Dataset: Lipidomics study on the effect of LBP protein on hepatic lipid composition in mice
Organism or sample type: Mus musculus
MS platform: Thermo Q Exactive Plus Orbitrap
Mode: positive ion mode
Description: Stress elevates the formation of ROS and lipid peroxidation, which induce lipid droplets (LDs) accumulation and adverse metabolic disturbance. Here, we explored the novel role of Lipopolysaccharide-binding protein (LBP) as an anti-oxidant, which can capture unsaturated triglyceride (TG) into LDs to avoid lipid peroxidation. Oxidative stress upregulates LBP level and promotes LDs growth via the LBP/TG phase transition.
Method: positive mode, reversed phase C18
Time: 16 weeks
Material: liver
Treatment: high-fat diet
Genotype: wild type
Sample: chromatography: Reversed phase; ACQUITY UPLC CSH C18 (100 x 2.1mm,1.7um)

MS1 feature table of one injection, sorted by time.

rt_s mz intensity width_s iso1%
460 233.191 7.2e4 343 -
460 439.383 4.6e4 52 -
462 790.563 2.7e5 7 50
462 337.275 1.5e5 10 -
462 795.519 1.2e5 6 -
462 773.537 1.1e5 6 -
462 817.501 7.3e4 6 -
465 780.558 7.0e5 8 46
465 902.821 5.7e5 5 62
465 848.774 4.9e5 5 62
465 900.805 4.3e5 5 61
465 872.775 4.1e5 5 72
465 850.789 3.9e5 5 53
465 701.563 3.4e5 8 42
465 898.789 2.4e5 5 -
465 846.759 1.9e5 10 -
465 534.488 1.1e5 5 -
465 802.540 7.1e4 5 -
465 434.855 6.4e4 317 -
466 830.499 6.4e5 9 51
466 852.480 3.0e5 8 59
466 846.465 1.2e5 8 52
466 874.462 1.1e5 11 44
466 868.448 8.8e4 8 -
467 704.526 7.2e4 8 -
467 273.170 4.7e4 287 -
469 776.583 1.0e5 7 -
470 776.524 9.7e4 6 -
471 344.244 6.9e4 66 -
473 877.808 8.2e5 6 40
473 902.820 4.5e5 10 70
473 848.774 3.4e5 6 -
473 872.774 2.6e5 6 82
473 900.805 2.5e5 6 -
473 834.533 1.9e5 11 -
473 496.423 8.6e4 29 -
473 255.160 7.9e4 388 -
473 294.216 7.5e4 61 -
473 344.229 7.2e4 61 -
473 961.459 7.1e4 10 -
473 930.851 6.8e4 36 -
473 313.202 6.6e4 17 -
473 437.347 6.1e4 25 -
473 302.307 5.9e4 92 -
473 213.186 5.9e4 85 -
473 520.439 5.4e4 23 -
473 239.150 5.3e4 73 -
473 259.207 5.2e4 18 -
473 534.454 5.2e4 29 -
473 321.243 5.2e4 338 -
473 488.361 4.9e4 50 -
473 260.151 4.8e4 307 -
473 226.181 4.6e4 18 -
474 904.590 6.7e5 13 53
474 897.486 6.6e5 6 44
474 965.472 3.0e5 7 -
474 971.489 2.7e5 7 70
474 913.457 2.5e5 6 50
474 538.522 2.5e5 7 27
474 301.546 1.9e5 10 -
474 1001.469 1.6e5 7 41
474 492.407 1.4e5 36 42
474 1033.462 1.3e5 6 45
474 1039.477 1.3e5 7 60
474 960.656 1.3e5 6 77
474 219.138 1.3e5 7 -
474 981.444 1.3e5 6 -
474 285.244 1.2e5 456 -
474 868.529 1.2e5 7 -
474 1023.450 1.2e5 6 -
474 946.642 1.1e5 6 -
474 855.744 8.9e4 58 -
474 980.438 8.6e4 6 -
474 369.265 8.6e4 14 -
474 207.640 8.0e4 7 -
474 424.365 7.9e4 51 -
474 432.282 7.1e4 121 -
474 906.845 7.0e4 21 -
474 617.517 6.6e4 6 -
474 275.279 6.4e4 68 -
474 274.166 6.3e4 59 -
474 476.309 6.3e4 53 -
474 344.281 6.2e4 136 -
474 490.820 6.2e4 104 -
474 202.108 6.1e4 52 -
474 878.734 6.0e4 26 -
474 230.249 6.0e4 22 -
474 1101.446 5.9e4 7 -
474 223.097 5.5e4 196 -
474 359.373 5.3e4 17 -
474 235.134 5.2e4 24 -
475 812.525 2.6e5 4 50
475 447.349 1.9e5 124 -
475 228.106 9.5e4 152 -
475 270.216 9.1e4 344 -
475 236.169 7.6e4 33 -
475 472.438 7.2e4 51 -
475 355.249 6.7e4 88 -
475 842.593 6.5e4 8 -
475 204.124 6.0e4 130 -
475 354.338 5.6e4 143 -
475 614.574 5.4e4 169 -
475 272.150 5.4e4 76 -
475 299.187 5.3e4 383 -
475 394.354 5.2e4 206 -
475 293.176 5.1e4 197 -
475 663.458 5.1e4 103 -
475 207.646 5.0e4 6 -
475 283.176 4.7e4 53 -
477 762.510 5.5e5 8 41
477 920.543 9.7e4 8 -
477 531.411 9.5e4 6 -
477 613.563 7.4e4 109 -
477 265.145 6.3e4 121 -
477 584.476 5.4e4 217 -
477 854.733 5.3e4 22 -
477 327.079 5.0e4 22 -
477 444.407 4.8e4 29 -
478 802.539 4.0e5 8 55
478 879.745 3.1e5 43 51
478 882.764 2.1e5 39 46
478 897.733 1.8e5 24 54
478 469.331 1.5e5 94 -
478 840.577 1.3e5 6 -
478 502.377 8.7e4 29 -
478 870.528 6.7e4 6 -
480 929.517 6.2e5 7 49
480 930.609 2.1e5 7 63
480 923.502 1.8e5 7 56
480 997.505 1.5e5 6 -
480 991.488 1.3e5 7 -
480 939.470 8.6e4 7 -
480 449.362 8.3e4 92 -
480 625.241 6.9e4 91 -
480 213.150 5.9e4 208 -
481 752.523 2.8e5 7 -
481 826.539 1.7e5 6 61
481 614.185 5.6e4 296 -
481 415.214 5.4e4 387 -
483 546.491 7.3e4 54 -
483 290.270 6.5e4 69 -
484 806.499 7.1e5 10 47
484 879.501 5.1e5 7 46
484 873.486 1.8e5 6 -
484 822.465 1.2e5 7 -
484 941.471 1.0e5 7 -
484 246.244 5.7e4 102 -
484 254.221 4.8e4 24 -
485 828.481 3.1e5 10 44
485 880.591 1.6e5 13 51
485 850.462 9.4e4 8 -
485 844.447 6.7e4 6 -
487 792.557 6.4e5 7 52
488 850.255 7.6e5 6 74
488 877.267 2.8e5 6 63
488 230.249 4.8e4 10 -
490 883.535 4.4e5 7 48
490 810.531 4.0e5 10 52
490 856.588 3.1e5 7 45
490 905.516 1.9e5 7 -
490 832.516 8.1e4 17 -
491 878.579 7.3e5 7 56
491 778.539 7.1e5 12 51
491 601.522 5.2e5 7 41
491 861.552 2.4e5 8 56
491 794.513 8.3e4 7 -
491 698.258 5.4e4 32 -
492 788.525 6.7e5 8 51
492 896.543 5.5e5 7 51
492 844.529 3.8e5 7 61
492 201.640 3.2e5 7 -
492 711.544 2.1e5 5 -
492 201.646 1.8e5 7 -
492 201.891 1.7e5 7 -
492 890.525 1.4e5 7 66
492 964.529 1.4e5 7 -
492 948.507 1.1e5 5 -
492 219.175 1.0e5 53 -
492 390.323 9.4e4 390 -
492 341.234 8.9e4 452 -
492 201.897 8.7e4 7 -
492 958.513 8.5e4 5 -
492 239.165 7.7e4 387 -
492 229.108 6.7e4 32 -
492 1026.504 6.3e4 6 -
492 626.239 6.2e4 12 -
492 323.187 5.6e4 167 -
492 294.244 4.9e4 25 -
492 277.181 4.9e4 29 -
492 702.540 4.7e4 18 -
492 204.124 4.7e4 19 -
494 721.589 1.8e5 7 -
494 886.513 1.1e5 6 -
494 870.527 1.0e5 7 -
494 233.191 7.6e4 41 -
494 371.281 7.6e4 298 -
494 307.228 7.2e4 171 -
494 556.445 6.9e4 70 -
494 908.780 6.8e4 43 -
494 430.916 5.9e4 41 -
494 397.297 5.1e4 37 -
494 360.276 5.0e4 17 -
494 231.212 4.8e4 11 -
495 802.539 4.2e5 7 65
495 818.572 2.6e5 8 51
495 516.392 8.6e4 178 -
495 205.123 7.5e4 98 -
495 833.590 6.9e4 6 -
495 432.334 6.7e4 113 -
495 440.872 6.7e4 36 -
495 312.890 6.3e4 40 -
495 242.122 6.1e4 200 -
495 298.879 5.2e4 42 -
495 470.335 4.7e4 26 -
496 452.521 6.2e4 6 -
496 446.350 6.1e4 184 -
496 312.254 5.8e4 53 -
496 362.867 5.3e4 24 -
498 738.511 7.8e5 7 44
498 226.953 3.0e5 219 -
498 304.896 1.8e5 239 -
498 760.489 1.6e5 6 -
498 842.595 1.1e5 7 66
498 372.884 6.1e4 208 -
498 331.003 5.7e4 41 -
498 614.574 5.7e4 19 -
499 762.511 4.3e5 7 42
501 392.289 3.0e5 72 -
501 420.321 1.5e5 25 -
501 822.532 1.1e5 10 55
501 503.416 6.9e4 381 -
501 255.124 5.3e4 36 -
501 836.546 4.7e4 10 -
501 260.150 4.6e4 22 -
502 764.548 8.2e5 7 45
502 601.522 7.7e5 7 43
502 575.506 6.9e5 7 41
502 883.535 5.7e5 7 57
502 809.578 5.6e5 8 27
502 769.503 4.2e5 7 53
502 861.552 4.0e5 5 54
502 905.517 2.4e5 5 50
502 747.521 2.2e5 5 -
502 791.485 2.1e5 7 -
502 551.506 7.6e4 43 -
502 282.906 5.3e4 37 -
502 323.223 5.2e4 40 -
502 448.352 4.8e4 14 -
502 207.103 4.8e4 23 -
503 902.820 4.8e5 5 68
503 848.774 3.1e5 5 68
503 872.775 2.9e5 7 69
503 900.805 2.8e5 5 -
503 850.789 2.4e5 7 -
503 241.217 1.0e5 243 -
503 628.555 8.3e4 373 -
503 586.544 8.2e4 150 -
503 906.845 7.4e4 18 -
503 370.297 7.1e4 41 -
503 233.228 6.5e4 388 -
503 532.387 6.4e4 14 -
503 500.397 5.5e4 191 -
503 490.376 5.4e4 28 -
503 467.376 5.3e4 174 -
503 283.155 4.8e4 37 -
505 872.543 3.9e5 6 56
505 856.589 2.4e5 7 54
505 820.528 1.9e5 6 -
505 866.527 1.1e5 6 -
505 718.542 7.2e4 5 -
505 934.513 6.9e4 6 -
505 265.005 5.9e4 124 -
505 362.928 5.1e4 39 -
505 233.155 4.7e4 40 -
506 768.557 8.5e5 7 45
506 750.511 1.1e5 6 -
506 247.170 6.3e4 23 -
506 344.281 5.3e4 18 -
507 887.568 1.1e5 6 -
507 350.256 8.9e4 50 -
507 604.500 6.5e4 10 -
507 520.336 6.4e4 26 -
509 890.579 5.4e5 7 62
509 714.511 3.5e5 7 44
509 613.522 3.5e5 6 45
509 895.534 3.0e5 6 47
509 452.521 2.5e5 6 -
509 904.595 2.3e5 8 60
509 627.538 1.6e5 7 -
509 909.550 1.3e5 7 -
509 917.516 1.2e5 6 -
509 600.523 5.2e4 21 -
510 854.571 1.4e5 7 -
510 540.538 5.0e4 15 -
512 786.506 2.5e5 7 45
512 380.216 1.0e5 107 -
512 858.591 7.1e4 12 -
512 261.133 5.8e4 22 -
512 331.162 5.4e4 19 -
512 317.146 4.9e4 8 -
512 297.171 4.8e4 33 -
513 339.291 4.2e5 8 22
513 792.579 2.8e5 6 50
513 738.511 2.4e5 7 54
513 797.534 1.8e5 6 -
513 482.408 1.3e5 232 -
513 775.552 1.3e5 6 -
513 366.200 7.1e4 137 -
513 489.400 4.8e4 19 -
514 794.574 4.3e5 8 47
514 278.894 8.1e4 188 -
516 835.590 1.2e5 12 -
516 216.924 4.8e4 40 -
517 794.515 1.0e5 5 -
517 846.759 8.0e4 11 -
517 899.791 7.4e4 11 -
517 362.867 6.1e4 12 -
518 876.804 8.8e5 8 56
518 874.790 6.0e5 8 58
518 848.775 2.0e5 7 -
518 930.850 5.4e4 11 -
520 766.536 2.7e5 12 -
520 798.534 1.9e5 7 -
521 948.502 6.6e5 10 48
521 964.529 5.7e5 10 87
521 280.236 2.7e5 234 -
521 249.186 2.4e5 479 -
521 612.559 2.3e5 14 -
521 237.222 2.0e5 26 -
523 826.048 7.8e5 5 -
523 865.622 6.6e5 8 56
523 906.499 6.0e5 7 -
523 926.523 5.8e5 8 70
523 864.626 5.6e5 7 -
523 806.164 5.4e5 8 -
523 958.512 5.0e5 8 -
523 207.136 4.8e5 7 -
523 207.141 3.9e5 8 -
523 329.006 3.3e5 11 -
523 255.233 2.4e5 186 -
523 227.201 2.4e5 10 -
523 624.240 2.4e5 10 -
524 301.540 8.4e5 5 -
524 886.513 7.5e5 8 39
524 911.568 6.9e5 4 -
524 933.550 6.0e5 7 -
524 913.529 4.2e5 10 87
524 468.391 2.9e5 10 -
524 327.009 2.6e5 12 -
524 762.508 2.5e5 10 -
524 311.259 2.4e5 191 -
524 268.200 2.3e5 10 -
524 213.113 2.2e5 11 -
524 526.434 2.2e5 30 -
524 257.175 2.1e5 10 -
524 328.322 2.1e5 14 -
524 215.129 2.0e5 16 -
524 570.460 1.9e5 12 -
524 243.124 1.7e5 10 -
525 205.087 3.0e5 23 -
525 384.336 2.8e5 55 -
525 245.227 2.2e5 106 -
527 379.356 3.6e5 5 -
528 482.407 1.7e5 12 -
528 211.170 1.0e5 8 -
528 239.165 8.3e4 11 -
528 496.423 7.0e4 12 -
529 922.558 7.1e5 6 -
529 870.544 6.9e5 6 55
529 208.144 4.3e5 7 -
529 208.395 2.4e5 7 -
529 208.150 2.4e5 7 -
529 325.238 1.1e5 11 -
529 504.391 1.0e5 11 -
529 424.898 8.9e4 10 -
531 741.532 7.5e5 6 38
531 793.550 6.6e5 7 -
531 881.759 4.4e5 10 73
531 879.745 3.5e5 14 51
531 787.531 2.4e5 7 -
531 861.536 2.4e5 10 -
531 728.524 2.0e5 5 -
531 358.369 1.9e5 12 -
531 685.567 1.8e5 7 -
531 803.503 1.8e5 6 -
531 241.217 1.3e5 12 -
531 223.170 1.3e5 11 -
531 314.279 1.3e5 12 -
531 278.221 1.3e5 12 -
531 853.729 1.2e5 12 -
531 219.212 1.0e5 10 -
531 625.240 8.5e4 10 -
531 280.265 8.4e4 10 -
531 432.334 8.1e4 10 -
531 233.191 8.0e4 10 -
531 223.134 7.9e4 10 -
531 551.505 7.2e4 11 -
531 399.348 6.8e4 8 -
531 228.197 6.1e4 8 -
532 752.525 3.1e5 5 -
